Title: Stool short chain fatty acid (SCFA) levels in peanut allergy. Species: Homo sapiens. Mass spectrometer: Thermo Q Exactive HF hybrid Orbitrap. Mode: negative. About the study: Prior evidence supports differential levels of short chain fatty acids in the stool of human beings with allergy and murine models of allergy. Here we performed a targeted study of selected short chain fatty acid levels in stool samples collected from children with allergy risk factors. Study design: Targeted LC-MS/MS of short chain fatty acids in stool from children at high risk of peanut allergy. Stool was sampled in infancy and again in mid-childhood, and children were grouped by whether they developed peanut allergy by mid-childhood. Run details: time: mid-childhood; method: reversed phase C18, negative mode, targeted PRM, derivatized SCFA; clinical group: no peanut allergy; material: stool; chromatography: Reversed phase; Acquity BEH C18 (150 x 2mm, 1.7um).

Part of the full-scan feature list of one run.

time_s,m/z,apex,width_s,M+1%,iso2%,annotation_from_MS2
241,215.0094,2.2e6,5,-,-,C10H3N2O4-
241,162.0188,3.2e5,4,9,-,
241,153.0660,1.1e5,4,-,-,
241,233.1545,2.4e5,12,16,-,
243,249.0992,7.5e4,5,-,-,
244,203.9390,1.3e5,12,-,-,
244,184.9181,8.1e4,7,-,-,
245,240.9107,1.3e5,16,-,-,
245,246.0284,4.0e5,9,-,-,
245,223.7980,2.7e5,12,-,-,
245,221.8002,2.2e5,13,-,-,
246,225.7955,1.2e5,14,-,-,
247,192.9282,3.6e5,23,-,-,
247,260.9164,1.0e5,19,-,-,
248,290.8539,5.8e4,12,-,-,
248,338.8590,5.6e4,9,-,-,
249,281.9501,1.1e5,28,-,-,
251,207.9307,1.0e6,25,-,-,
251,275.9186,6.4e4,22,-,-,
251,201.8015,6.4e4,16,-,-,
252,197.8074,6.2e5,16,3,51,
252,195.8103,4.9e5,15,-,-,
252,194.9237,1.5e5,23,-,-,
252,197.9018,1.2e5,19,-,-,
254,184.9153,7.3e4,27,-,-,
259,232.0032,1.4e5,6,-,-,
275,171.0403,7.9e4,45,-,-,
276,227.0784,7.5e4,58,-,-,
277,184.0357,6.3e4,53,-,-,
278,161.0114,9.8e4,72,-,-,
280,153.0296,1.7e5,71,-,-,
280,167.0454,1.3e5,64,-,-,
280,212.0673,1.2e5,61,-,-,
280,195.0518,1.1e5,66,-,-,
280,186.0514,8.3e4,48,-,-,
280,166.0249,7.9e4,59,-,-,
280,153.0409,7.6e4,77,-,-,
280,165.0297,7.2e4,49,-,-,
280,252.0738,7.1e4,65,-,-,
280,255.0735,6.1e4,41,-,-,
